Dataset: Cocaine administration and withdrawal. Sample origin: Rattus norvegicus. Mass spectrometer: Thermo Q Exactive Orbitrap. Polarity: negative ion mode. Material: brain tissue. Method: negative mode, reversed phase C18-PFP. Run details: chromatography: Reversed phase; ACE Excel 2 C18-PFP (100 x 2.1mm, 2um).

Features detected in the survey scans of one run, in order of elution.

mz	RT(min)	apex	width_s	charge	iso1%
404.2	1.45	1.1e4	2	-	-
417.2	1.45	6.0e3	2	1	38
381.2	1.45	3.0e4	2	1	37
461.2	1.45	1.8e4	4	-	-
723.0	1.45	1.3e4	3	1	27
298.2	1.45	9.4e3	2	-	-
176.0	1.45	6.8e3	2	-	-
528.9	1.46	1.9e4	2	1	26
302.1	1.46	1.6e4	3	-	-
461.4	1.46	1.3e4	4	-	-
146.1	1.46	1.1e4	2	-	-
563.1	1.46	7.1e3	2	1	56
380.2	1.47	1.8e4	2	-	-
116.1	1.47	9.3e3	2	-	-
88.1	1.47	6.9e3	2	-	-
286.2	1.47	6.3e3	2	-	-
316.1	1.47	6.2e3	3	-	-
476.1	1.47	2.5e4	2	1	24
231.2	1.47	9.2e3	2	-	-
422.3	1.47	9.0e3	2	-	-
371.1	1.47	6.4e3	4	-	-
454.1	1.48	3.4e4	2	1	32
160.0	1.48	1.7e4	2	-	-
290.1	1.48	1.7e4	2	-	-
391.1	1.48	9.6e3	2	1	21
712.0	1.48	7.6e3	3	1	70
839.0	1.48	6.3e3	2	-	-
331.2	1.48	6.0e3	2	-	-
355.2	1.49	9.3e3	2	-	-
389.1	1.49	9.3e3	3	-	-
482.0	1.49	8.2e3	3	-	-
769.0	1.49	7.7e3	1	1	59
317.1	1.49	7.4e3	2	-	-
357.1	1.49	5.7e3	3	-	-
236.1	1.50	3.0e4	3	1	19
494.9	1.50	1.6e4	1	1	30
484.0	1.50	1.4e4	2	-	-
394.1	1.50	1.3e4	1	1	20
224.1	1.50	1.2e4	2	-	-
272.2	1.50	1.2e4	2	-	-
